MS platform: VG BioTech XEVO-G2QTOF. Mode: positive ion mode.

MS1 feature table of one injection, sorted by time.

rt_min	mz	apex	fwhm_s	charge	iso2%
12.80	89.008	4.3e2	2	-	-
12.80	226.011	3.8e2	1	-	-
12.80	127.968	3.1e2	1	-	-
12.80	265.891	2.8e2	0	-	-
12.80	180.005	6.1e2	1	-	-
12.80	92.503	5.8e2	2	-	-
12.80	186.958	3.9e2	2	-	-
12.80	190.977	4.9e2	1	-	-
12.80	140.974	3.6e2	1	-	-
12.80	147.953	3.3e2	1	-	-
12.81	176.952	6.6e2	2	-	-
12.81	153.958	5.2e2	2	-	-
12.81	98.961	4.7e2	2	-	-
12.81	203.971	4.4e2	1	-	-
12.81	183.989	4.0e2	1	-	-
12.81	132.034	3.2e2	1	-	-
12.81	243.882	3.1e2	1	-	-
12.81	178.996	3.8e2	1	-	-
12.81	243.889	2.8e2	2	-	-
12.81	182.025	4.1e2	1	-	-
12.81	289.980	3.1e2	2	-	-
12.81	110.521	2.9e2	1	-	-
12.81	160.982	4.7e2	1	-	-
12.81	100.510	3.6e2	2	-	-
12.81	92.002	3.2e2	1	-	-
12.81	203.979	2.8e2	2	-	-
12.81	102.034	7.2e2	3	-	-
12.81	81.520	3.4e2	2	-	-
12.81	163.039	6.1e2	1	-	-
12.81	183.969	4.2e2	1	-	-
12.81	236.955	3.1e2	3	-	-
12.82	165.987	5.7e2	2	-	-
12.82	138.981	3.7e2	1	-	-
12.82	165.984	4.6e2	2	-	-
12.82	140.963	2.9e2	0	-	-
12.82	284.907	3.3e2	2	-	-
12.82	185.985	6.0e2	1	-	-
12.82	183.964	3.7e2	3	-	-
12.82	286.912	2.9e2	1	-	-
12.83	183.975	2.8e2	1	-	-
